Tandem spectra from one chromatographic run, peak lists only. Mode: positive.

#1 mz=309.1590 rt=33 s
peak_list = [(104.1068, 11), (125.0227, 6), (129.0276, 22), (151.0391, 10), (163.0361, 6), (164.0500, 8), (181.0494, 100), (182.0524, 16), (202.1106, 9), (203.0313, 8), (207.0676, 6), (214.0653, 9), (215.0335, 6), (220.0370, 13), (225.0751, 87), (226.0810, 13), (231.0665, 49), (232.0690, 9), (242.0589, 13), (247.0730, 7), (259.0608, 8), (260.0699, 27), (265.0454, 6), (275.0912, 89), (276.0952, 13), (289.0715, 7), (291.0635, 9), (307.1635, 7)]

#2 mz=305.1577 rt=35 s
peak_list = [(102.0925, 10), (103.0523, 5), (112.1129, 5), (114.1048, 6), (117.0307, 11), (141.0527, 6), (145.0291, 39), (147.0450, 6), (151.0720, 6), (152.0729, 7), (156.0849, 5), (177.0534, 100), (180.1029, 5), (180.8741, 5), (188.0747, 5), (200.9744, 5), (202.1022, 6), (202.9180, 5), (203.9444, 5), (214.0695, 5), (217.8646, 6), (220.0965, 5), (220.8862, 7), (232.0174, 5), (248.1300, 5), (274.8460, 5), (285.1309, 5), (305.1579, 47)]

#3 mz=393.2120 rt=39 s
peak_list = [(110.0744, 2), (128.9883, 2), (145.0656, 2), (149.0217, 3), (153.0145, 3), (153.0607, 2), (155.0341, 2), (174.0646, 2), (177.0593, 2), (191.0405, 2), (196.9816, 2), (201.0318, 3), (201.1404, 2), (205.0509, 3), (209.0470, 4), (221.0791, 3), (223.0142, 2), (223.0589, 13), (224.0676, 3), (224.9936, 2), (247.0667, 2), (259.9780, 2), (285.9578, 2), (313.0763, 2), (313.9389, 2), (325.2016, 2), (327.1655, 3), (393.2100, 100)]

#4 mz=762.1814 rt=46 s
peak_list = [(129.0554, 3), (139.0461, 4), (237.0288, 5), (249.0269, 4), (303.0500, 15), (317.0753, 6), (324.0289, 4), (325.0298, 4), (331.0435, 3), (331.1071, 9), (419.0274, 5), (441.9016, 3), (463.1423, 100), (464.1349, 6), (497.1271, 4), (518.0004, 4), (598.0131, 4), (602.0142, 4), (622.0237, 9), (633.1482, 4), (649.1040, 3), (649.9537, 5), (677.9627, 10), (695.9768, 6), (721.9630, 12), (737.9742, 4), (739.9658, 7), (740.9850, 4)]

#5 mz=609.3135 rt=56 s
peak_list = [(115.0628, 3), (130.0880, 4), (145.0501, 4), (165.0177, 4), (243.1520, 3), (303.0494, 67), (304.0480, 8), (314.1418, 4), (315.1390, 3), (318.8211, 3), (436.0715, 4), (465.8815, 3), (573.3708, 4), (592.3712, 8), (609.3113, 100)]

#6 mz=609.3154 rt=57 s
peak_list = [(303.0515, 100), (304.0553, 13), (609.3140, 17)]

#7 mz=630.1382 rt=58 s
peak_list = [(129.0544, 5), (158.9990, 8), (161.0138, 4), (177.0075, 6), (182.9967, 4), (185.0129, 4), (203.0217, 5), (219.0212, 21), (237.0308, 9), (243.0856, 4), (287.0471, 8), (303.0520, 100), (304.0549, 24), (324.0273, 18), (325.0330, 14), (331.1024, 77), (340.9900, 6), (359.0096, 5), (365.0741, 4), (377.0188, 21), (378.0202, 4), (395.0305, 25), (401.0192, 5), (419.0318, 13), (476.0894, 6), (485.0441, 8), (487.0898, 12), (503.0524, 16)]

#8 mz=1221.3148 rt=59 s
peak_list = [(303.0508, 100), (304.0535, 17), (465.1059, 13), (466.1059, 3)]

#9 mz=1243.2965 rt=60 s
peak_list = [(303.0529, 12), (304.0542, 2), (331.1055, 2), (629.0526, 2), (633.1457, 100), (634.1479, 28), (635.1539, 7), (649.1094, 3)]

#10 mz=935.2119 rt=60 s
peak_list = [(85.0263, 3), (129.0529, 9), (145.0474, 5), (203.0233, 5), (219.0202, 9), (237.0283, 4), (255.0211, 4), (287.0388, 4), (303.0498, 100), (304.0525, 16), (334.0433, 4), (334.0702, 4), (365.0770, 4), (377.0186, 5), (395.0252, 3), (419.0369, 9), (465.1110, 3), (476.0852, 9), (476.5707, 3), (485.0425, 4), (503.0518, 7), (630.0884, 4), (630.1323, 8), (630.6405, 10), (631.0998, 18), (649.1123, 43), (650.1108, 7), (651.1130, 4)]

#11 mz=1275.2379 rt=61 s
peak_list = [(303.0527, 9), (304.0594, 4), (363.0416, 7), (416.9964, 5), (428.9851, 5), (431.0025, 4), (440.9936, 4), (442.9950, 6), (453.0030, 4), (501.0085, 4), (503.0275, 12), (517.0286, 5), (518.0320, 7), (519.0262, 100), (520.0377, 23), (521.0246, 12), (633.1426, 9), (634.1331, 4), (656.0179, 8), (657.0116, 5), (658.0084, 100), (659.0117, 35), (660.0169, 9), (661.0243, 4), (665.0842, 54), (666.0881, 15), (667.0778, 8), (967.1292, 5)]

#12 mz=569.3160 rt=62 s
peak_list = [(155.0747, 2), (173.0986, 2), (212.0675, 2), (259.9622, 2), (296.0525, 2), (415.9785, 2), (490.0155, 2), (569.3156, 100)]

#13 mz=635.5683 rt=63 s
peak_list = [(161.0136, 4), (185.0445, 5), (196.0203, 3), (201.0095, 5), (219.0201, 11), (237.0316, 4), (259.0664, 4), (303.0501, 39), (304.0561, 7), (324.0309, 9), (325.0359, 8), (326.0359, 5), (331.1010, 59), (332.0984, 8), (341.0073, 4), (359.0049, 4), (377.0229, 18), (395.0294, 19), (419.0282, 5), (455.0168, 4), (487.0965, 4), (490.0492, 4), (503.0577, 6), (621.9570, 5), (622.0308, 45), (623.0328, 9), (633.0366, 4), (633.1432, 100)]

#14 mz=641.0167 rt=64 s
peak_list = [(180.0732, 7), (245.0280, 7), (260.1226, 6), (278.9891, 6), (299.0910, 6), (311.9486, 6), (327.6844, 6), (382.8947, 6), (497.9782, 6), (518.0208, 13), (520.0015, 6), (542.0087, 6), (582.0138, 11), (601.9457, 8), (602.0225, 100), (603.0267, 8), (619.9787, 10), (620.9919, 6), (622.0272, 10), (622.9978, 7), (637.9631, 8), (641.0082, 7)]

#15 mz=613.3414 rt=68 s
peak_list = [(85.0333, 6), (129.0538, 3), (147.0421, 3), (201.0494, 3), (227.9689, 5), (259.0650, 3), (266.3080, 4), (301.1230, 3), (303.0506, 100), (304.0044, 4), (304.0557, 32), (320.9473, 5), (419.0696, 3), (426.0253, 4), (445.9130, 3), (539.9952, 5), (544.0875, 3), (592.3760, 3), (613.3461, 54)]

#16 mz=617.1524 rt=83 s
peak_list = [(177.0019, 3), (189.0099, 3), (220.0171, 3), (244.0335, 3), (245.9345, 3), (271.8939, 3), (273.0173, 3), (287.0520, 12), (308.0248, 7), (309.0358, 6), (309.9937, 3), (325.1246, 3), (331.1021, 42), (332.1094, 6), (361.0308, 3), (379.0398, 3), (393.9807, 3), (411.9789, 3), (415.9654, 4), (455.9951, 5), (471.0971, 4), (475.9949, 8), (477.0665, 4), (477.9843, 8), (540.0112, 14), (615.0946, 3), (615.2498, 3), (617.1432, 100)]

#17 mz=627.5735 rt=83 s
peak_list = [(161.0093, 6), (201.0036, 11), (203.0255, 8), (219.0175, 27), (234.0623, 7), (287.0576, 32), (325.0076, 12), (343.0207, 7), (361.0239, 38), (379.0326, 17), (380.0432, 14), (403.0310, 9), (413.9902, 8), (416.9540, 9), (416.9783, 9), (469.0509, 8), (478.0019, 11), (487.0448, 11), (505.0548, 8), (540.0020, 9), (542.0018, 18), (558.0059, 6), (560.0244, 15), (615.1062, 8), (622.0263, 100), (623.0414, 20), (624.0370, 92), (625.0304, 42)]

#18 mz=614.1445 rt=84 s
peak_list = [(158.9940, 9), (177.0079, 9), (201.0026, 8), (203.0215, 17), (219.0176, 17), (221.0408, 7), (237.0351, 11), (287.0558, 86), (288.0560, 11), (303.0468, 20), (308.0241, 33), (309.0027, 7), (309.0376, 24), (317.0639, 9), (325.0119, 13), (331.0555, 11), (331.0998, 100), (332.0881, 9), (361.0212, 23), (379.0266, 15), (380.0288, 11), (400.3046, 7), (404.0456, 7), (469.0431, 9), (471.0950, 18), (485.0742, 7), (487.0487, 14), (558.0098, 8)]

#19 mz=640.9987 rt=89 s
peak_list = [(144.0405, 5), (183.1447, 4), (265.1206, 5), (329.0962, 4), (333.9413, 4), (356.8711, 4), (373.9682, 4), (393.9660, 10), (409.3720, 6), (455.9770, 6), (477.9893, 5), (498.0026, 5), (504.2218, 4), (518.0040, 6), (538.0264, 5), (540.0124, 11), (562.0120, 10), (582.0173, 13), (597.9539, 6), (601.8613, 4), (602.0208, 100), (603.0257, 15), (603.9293, 4), (619.9564, 5), (622.0394, 4), (637.9628, 8), (641.0028, 4)]

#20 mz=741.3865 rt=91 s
peak_list = [(195.0769, 5), (225.9642, 5), (236.8990, 7), (286.9774, 8), (314.9260, 6), (385.9396, 5), (422.1144, 6), (479.1185, 6), (579.9510, 6), (602.0254, 9), (622.0338, 13), (637.0820, 6), (741.3794, 100)]

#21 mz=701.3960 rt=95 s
peak_list = [(136.0768, 6), (187.0841, 5), (191.0494, 5), (195.0845, 5), (259.0496, 5), (371.1329, 5), (402.1491, 5), (446.9645, 5), (539.9656, 5), (561.9938, 5), (602.0406, 8), (622.0260, 14), (644.0193, 16), (663.3621, 5), (701.3919, 100)]

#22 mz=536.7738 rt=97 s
peak_list = [(95.0879, 6), (112.0744, 31), (113.0798, 6), (114.0922, 7), (115.0357, 8), (127.0398, 12), (145.0533, 11), (149.0971, 10), (157.1023, 7), (161.1320, 18), (163.0591, 6), (183.1202, 7), (217.0769, 7), (253.1920, 10), (396.3383, 7), (414.3356, 55), (415.3464, 15), (432.3410, 6), (456.2041, 6), (457.2056, 11), (457.7148, 6), (479.1488, 11), (526.7619, 21), (527.7617, 100), (528.2669, 54), (528.7692, 15), (529.7744, 6), (536.7711, 6)]

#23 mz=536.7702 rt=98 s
peak_list = [(85.0283, 3), (97.0295, 4), (112.0759, 29), (113.0792, 2), (115.0430, 3), (124.1137, 4), (127.0414, 3), (131.0882, 2), (145.0502, 5), (147.1183, 3), (149.0978, 4), (161.1330, 3), (255.2127, 3), (273.2280, 3), (329.0762, 5), (414.3379, 34), (415.3387, 9), (456.2031, 3), (461.7409, 2), (462.2413, 2), (479.1388, 5), (480.1373, 2), (526.7612, 3), (527.7638, 100), (528.2651, 48), (528.7678, 24), (529.2662, 6), (529.7699, 2)]

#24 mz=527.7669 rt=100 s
peak_list = [(86.0352, 5), (112.0731, 10), (115.0398, 8), (121.1029, 5), (124.1149, 10), (128.0609, 5), (142.1260, 5), (145.0489, 14), (147.1127, 6), (159.1137, 10), (161.1310, 7), (181.0075, 5), (201.0616, 5), (208.0964, 5), (236.1066, 5), (241.0710, 6), (241.0988, 5), (255.2110, 10), (295.1065, 7), (309.0831, 5), (412.3198, 8), (414.2347, 4), (414.2868, 9), (414.3389, 100), (415.3447, 43), (416.3312, 6)]

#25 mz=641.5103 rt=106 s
peak_list = [(112.0125, 4), (128.0727, 4), (147.0429, 4), (162.0075, 5), (193.9669, 4), (209.9579, 4), (212.9225, 4), (233.0500, 5), (290.9830, 4), (327.9434, 4), (350.9468, 5), (352.9478, 4), (400.0065, 4), (433.0898, 4), (487.0490, 4), (518.0052, 13), (530.9773, 4), (540.0132, 4), (541.9965, 8), (562.0089, 4), (582.0081, 9), (597.9594, 4), (602.0272, 100), (603.0259, 10), (604.0095, 4), (622.0125, 6), (637.9667, 9), (639.9634, 6)]

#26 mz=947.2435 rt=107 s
peak_list = [(97.0315, 7), (129.0566, 6), (167.0340, 18), (207.0651, 50), (208.0605, 8), (219.1030, 7), (247.0925, 9), (287.0598, 5), (303.0498, 100), (304.0546, 16), (304.0906, 6), (305.0516, 6), (321.0985, 11), (369.1250, 7), (465.1133, 6), (479.0956, 31), (480.0959, 9), (507.0923, 33), (508.0936, 14), (519.0978, 5), (525.1050, 7), (603.1119, 44), (604.1061, 8), (621.1174, 26), (622.0330, 9), (622.1255, 9), (639.1318, 30), (640.1301, 13)]

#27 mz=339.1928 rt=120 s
peak_list = [(80.0498, 6), (122.0635, 6), (126.0924, 8), (136.0768, 63), (137.0795, 5), (156.0901, 5), (164.0698, 100), (165.0773, 12), (170.1125, 5), (182.0867, 7), (185.0787, 6), (186.9614, 6), (190.9968, 5), (205.1310, 5), (281.1523, 5), (295.1883, 5)]

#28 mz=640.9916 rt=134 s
peak_list = [(115.9256, 6), (124.0516, 6), (126.0955, 6), (136.0790, 6), (260.1292, 6), (276.0977, 8), (290.9121, 6), (331.9601, 9), (373.0468, 6), (379.0168, 6), (393.9727, 6), (445.1252, 6), (449.1427, 10), (485.0726, 6), (498.8017, 6), (518.0084, 10), (519.9976, 6), (538.0002, 9), (540.0066, 8), (542.0187, 6), (562.0162, 7), (582.0255, 16), (602.0225, 100), (603.0174, 11), (604.0229, 7), (617.9760, 8), (619.9550, 11), (637.9763, 15)]

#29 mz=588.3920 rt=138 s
peak_list = [(80.9731, 8), (81.0369, 6), (133.0846, 14), (136.1121, 10), (145.1033, 8), (155.0740, 6), (159.1139, 6), (177.1103, 10), (188.1160, 7), (222.0052, 7), (253.1948, 16), (271.2040, 9), (313.1944, 8), (372.9119, 6), (374.8587, 7), (413.9779, 7), (475.9821, 8), (494.0269, 6), (558.0171, 46), (559.0224, 15), (568.3663, 18), (569.3859, 12), (570.3727, 22), (571.3803, 13), (586.0517, 11), (586.2935, 8), (586.3696, 21), (588.3847, 100)]

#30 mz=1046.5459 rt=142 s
peak_list = [(84.0828, 6), (85.0290, 5), (140.1051, 4), (145.0467, 5), (163.0651, 5), (179.0471, 5), (203.0750, 5), (253.1870, 4), (273.2260, 6), (284.1179, 4), (303.0386, 6), (414.1890, 5), (428.3214, 5), (574.4418, 5), (604.0798, 5), (622.0308, 8), (647.7941, 4), (679.1586, 4), (716.6617, 4), (731.0005, 4), (747.0366, 5), (927.0594, 5), (963.2932, 4), (1032.4775, 5), (1046.5535, 100)]

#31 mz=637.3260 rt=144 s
peak_list = [(110.0673, 2), (173.1356, 2), (180.1009, 2), (207.0628, 2), (255.2157, 2), (329.1544, 4), (343.1650, 30), (344.1732, 100), (345.1762, 28), (346.1833, 4), (425.1588, 2), (468.2517, 3), (469.2572, 20), (470.2633, 6), (512.2384, 9), (540.0028, 3), (582.0182, 2), (602.0177, 8), (634.3320, 2), (637.3248, 21)]

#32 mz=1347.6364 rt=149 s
peak_list = [(99.0812, 8), (133.0482, 9), (145.0505, 11), (163.0614, 17), (255.2101, 31), (256.2146, 9), (259.0833, 12), (271.2093, 33), (272.2122, 10), (283.2411, 11), (295.1034, 22), (325.1104, 13), (363.3000, 8), (381.3141, 54), (382.3195, 17), (399.3263, 100), (400.3270, 35), (413.3061, 39), (414.3124, 11), (415.3205, 13), (417.3360, 35), (418.3476, 9), (435.3406, 21), (543.3658, 8), (561.3824, 11), (575.3586, 11), (576.3527, 9), (597.4140, 12)]

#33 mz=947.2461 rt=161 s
peak_list = [(97.0293, 3), (167.0318, 5), (167.0692, 4), (207.0665, 43), (209.0803, 3), (251.0873, 3), (273.0431, 4), (275.0978, 3), (301.0345, 22), (302.0354, 5), (303.0890, 4), (313.0369, 4), (321.0992, 6), (327.0508, 8), (353.0314, 6), (371.0403, 7), (457.0733, 3), (479.0909, 11), (485.0777, 13), (507.0967, 6), (509.1067, 5), (525.1041, 3), (603.1132, 4), (621.1254, 14), (622.1321, 6), (639.1361, 100), (640.1392, 31), (641.1447, 4)]

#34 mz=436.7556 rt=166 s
peak_list = [(97.0287, 3), (127.0386, 2), (145.0493, 3), (147.1169, 3), (161.1329, 10), (255.2108, 14), (256.2169, 3), (273.2209, 12), (398.3432, 7), (399.3453, 2), (416.3527, 100), (417.3559, 31), (418.3577, 5)]

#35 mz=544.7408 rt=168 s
peak_list = [(115.0371, 4), (127.0371, 5), (145.0495, 7), (147.1143, 5), (161.1335, 9), (186.9673, 4), (187.9765, 6), (215.9705, 7), (216.9786, 5), (233.9821, 5), (234.9912, 9), (255.2094, 17), (256.2155, 5), (273.2211, 11), (275.9925, 37), (276.9984, 16), (287.9943, 9), (288.9997, 10), (290.0084, 6), (302.0086, 6), (378.0235, 12), (379.0313, 7), (398.3423, 5), (414.3376, 5), (416.3524, 100), (417.3554, 28), (444.3527, 4), (458.3641, 6)]

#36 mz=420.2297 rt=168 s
peak_list = [(126.0912, 3), (130.0665, 2), (161.1324, 6), (162.1349, 6), (235.1240, 5), (236.1324, 4), (255.2129, 2), (256.2149, 6), (273.2216, 3), (274.2249, 5), (295.1446, 100), (296.1481, 20), (297.1509, 2), (399.3461, 5), (400.3457, 2), (417.3563, 27), (418.3583, 10), (420.2253, 2)]

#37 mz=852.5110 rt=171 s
peak_list = [(121.0589, 1), (145.0267, 1), (169.0506, 1), (233.0782, 1), (244.0851, 1), (309.0264, 1), (357.1278, 1), (414.1332, 1), (440.9759, 1), (525.0789, 1), (622.0146, 1), (624.6670, 1), (631.1865, 1), (726.3033, 1), (777.0080, 1), (808.0442, 1), (816.2548, 1), (837.9856, 1), (851.0029, 1), (852.5014, 100)]

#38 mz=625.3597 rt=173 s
peak_list = [(331.9556, 2), (344.1723, 3), (393.9704, 4), (413.9771, 2), (455.9884, 3), (468.2491, 7), (469.2530, 2), (475.9949, 4), (477.9908, 5), (540.0068, 15), (541.0112, 4), (558.0170, 5), (593.3325, 4), (622.0289, 100), (623.0317, 32)]

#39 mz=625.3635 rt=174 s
peak_list = [(331.9546, 2), (344.1739, 2), (393.9715, 3), (413.9786, 2), (415.9738, 2), (455.9868, 3), (468.2503, 5), (475.9954, 3), (477.9895, 6), (540.0076, 13), (541.0120, 4), (558.0175, 4), (593.3361, 4), (622.0293, 100), (623.0327, 32)]

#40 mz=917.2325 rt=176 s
peak_list = [(97.0286, 6), (177.0596, 10), (189.0537, 6), (205.1591, 6), (213.0686, 6), (242.1339, 6), (273.0414, 7), (301.0324, 14), (302.0440, 8), (307.0907, 6), (313.0286, 8), (327.0515, 6), (371.0526, 7), (423.0792, 7), (449.0883, 17), (467.1196, 7), (495.0861, 6), (591.1178, 15), (592.1326, 7), (609.0198, 11), (609.1297, 100), (610.1365, 31), (611.1252, 7), (622.0396, 11), (651.7203, 6), (914.4660, 7), (914.5016, 14), (915.4960, 9)]

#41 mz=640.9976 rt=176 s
peak_list = [(127.0447, 7), (147.0418, 6), (164.0759, 8), (166.0913, 6), (186.0622, 6), (216.1825, 8), (217.1203, 6), (245.1518, 6), (280.9886, 8), (301.1214, 7), (315.1323, 6), (325.1034, 7), (329.1455, 7), (418.9085, 6), (443.2492, 6), (455.9902, 6), (457.1337, 7), (457.9818, 10), (477.9815, 6), (518.0013, 7), (525.2139, 6), (564.0170, 7), (577.2685, 6), (602.0212, 100), (603.0141, 9), (615.9595, 7), (622.0250, 9), (638.4156, 7)]

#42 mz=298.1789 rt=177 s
peak_list = [(108.0793, 14), (120.0807, 9), (124.0752, 21), (126.0906, 32), (134.0932, 10), (136.0775, 14), (148.0758, 10), (152.0699, 29), (160.0769, 11), (166.0871, 64), (178.0874, 28), (180.1023, 26), (198.1154, 19), (199.1247, 9), (211.1236, 34), (212.1307, 26), (213.1393, 48), (225.1386, 34), (227.1552, 15), (267.1500, 9), (269.1318, 20), (270.1403, 12), (271.1442, 26), (272.1526, 32), (273.1598, 11), (285.1595, 100), (286.1636, 23), (287.1683, 10)]

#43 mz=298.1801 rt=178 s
peak_list = [(108.0793, 14), (122.0995, 9), (124.0755, 18), (126.0909, 35), (134.0964, 12), (148.0771, 8), (152.0723, 27), (160.0740, 15), (166.0865, 75), (178.0878, 20), (179.0893, 8), (180.1012, 32), (198.1168, 21), (199.1231, 12), (210.1265, 9), (211.1217, 35), (212.1312, 38), (213.1391, 49), (214.1443, 11), (225.1387, 44), (226.1445, 16), (227.1540, 20), (267.1487, 10), (270.1360, 17), (271.1459, 30), (272.1514, 20), (285.1599, 100), (286.1627, 23)]

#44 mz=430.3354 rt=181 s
peak_list = [(84.9551, 4), (114.0961, 5), (121.1017, 5), (128.0685, 11), (136.0769, 6), (139.0467, 4), (145.0537, 4), (147.1215, 5), (152.0101, 4), (169.0985, 4), (173.1015, 4), (185.0573, 5), (207.0677, 4), (237.0906, 4), (252.9903, 4), (255.2144, 7), (269.0636, 4), (270.2013, 5), (273.2279, 6), (304.1326, 4), (311.1872, 4), (315.0439, 4), (326.1048, 5), (361.8553, 4), (412.2318, 4), (412.3132, 10), (413.3177, 5), (430.3330, 100)]

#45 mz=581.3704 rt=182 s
peak_list = [(91.0385, 6), (126.0938, 6), (127.1099, 6), (136.0749, 5), (145.1022, 4), (159.1167, 5), (161.1365, 12), (162.1336, 4), (173.1336, 4), (180.0977, 5), (215.1756, 4), (255.1657, 5), (255.2099, 18), (256.2144, 8), (295.1858, 4), (299.1722, 5), (331.2026, 19), (335.0942, 4), (435.2705, 5), (436.2800, 6), (456.2813, 27), (457.2908, 8), (560.3906, 15), (561.3984, 9), (578.4058, 79), (579.3417, 5), (579.4052, 100), (581.3643, 24)]

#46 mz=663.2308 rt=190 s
peak_list = [(113.1040, 6), (128.0702, 5), (161.0443, 6), (175.0347, 7), (206.0814, 5), (242.1519, 5), (320.0995, 5), (332.7987, 5), (340.6637, 5), (351.0893, 6), (355.1842, 5), (376.2162, 5), (392.1103, 7), (411.1525, 6), (416.4097, 6), (476.0046, 6), (482.2077, 6), (513.1114, 5), (522.1395, 5), (537.9901, 5), (540.0066, 5), (582.0400, 7), (601.9664, 7), (602.0234, 12), (622.0147, 12), (638.7057, 6), (645.2527, 6), (663.2253, 100)]

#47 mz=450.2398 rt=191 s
peak_list = [(128.0706, 3), (156.1034, 3), (161.1314, 2), (250.1132, 4), (251.1130, 3), (255.2100, 2), (265.1307, 3), (266.1421, 4), (273.2193, 4), (287.2017, 2), (310.1301, 11), (311.1394, 2), (325.1548, 100), (326.1572, 23), (327.1561, 5), (429.3202, 5), (430.3311, 28), (431.3325, 12), (448.3442, 2)]

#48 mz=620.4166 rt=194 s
peak_list = [(125.9916, 3), (247.9332, 3), (248.9819, 3), (269.9379, 3), (287.9492, 3), (289.9445, 6), (290.9278, 4), (291.9405, 4), (329.9609, 3), (331.9543, 10), (333.9507, 3), (351.9602, 8), (353.9551, 4), (373.9648, 4), (393.9702, 20), (395.9671, 4), (413.9752, 13), (415.9726, 13), (416.9597, 3), (455.9875, 19), (457.9830, 6), (475.9927, 21), (477.9902, 39), (478.9890, 4), (540.0064, 100), (541.0085, 9), (558.0181, 32), (559.0181, 4)]

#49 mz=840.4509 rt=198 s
peak_list = [(155.0691, 3), (165.1701, 4), (225.0824, 4), (233.0501, 3), (259.1036, 3), (267.1216, 3), (295.0940, 3), (300.1497, 3), (312.1118, 3), (326.2196, 5), (352.1172, 3), (358.8680, 4), (365.2121, 4), (386.1440, 3), (420.1329, 3), (460.1792, 3), (575.1616, 4), (585.2344, 3), (618.1763, 3), (723.0991, 3), (840.4521, 100)]

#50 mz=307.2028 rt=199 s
peak_list = [(121.0657, 8), (121.0985, 5), (122.0954, 65), (123.0995, 11), (124.1058, 8), (136.1089, 9), (147.0426, 5), (149.0832, 5), (164.1041, 26), (180.0987, 9), (182.1158, 100), (183.1184, 14), (190.9429, 9), (218.8702, 7), (237.1125, 7), (247.1801, 23)]

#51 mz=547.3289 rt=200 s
peak_list = [(126.0955, 4), (147.1118, 3), (180.1035, 6), (239.1486, 2), (243.1518, 4), (255.1505, 3), (271.1467, 11), (272.1523, 32), (273.1558, 5), (283.1400, 3), (297.1594, 37), (298.1664, 100), (299.1699, 25), (379.2047, 2), (404.2312, 3), (406.2106, 3), (420.2287, 3), (422.1819, 2), (422.2431, 55), (423.2470, 22), (424.2483, 6), (545.3146, 4), (547.3275, 28)]

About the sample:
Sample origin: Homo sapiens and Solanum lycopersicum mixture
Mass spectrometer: maXis
Preparation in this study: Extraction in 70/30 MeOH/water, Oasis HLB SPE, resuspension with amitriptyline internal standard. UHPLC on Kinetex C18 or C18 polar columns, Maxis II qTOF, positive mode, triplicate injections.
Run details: material: mixture of human serum (NIST SRM 1950), human fecal extracts and tomato seedling extract; extract: 70/30 methanol/water, SPE Oasis HLB; serum percent: 0
Dataset: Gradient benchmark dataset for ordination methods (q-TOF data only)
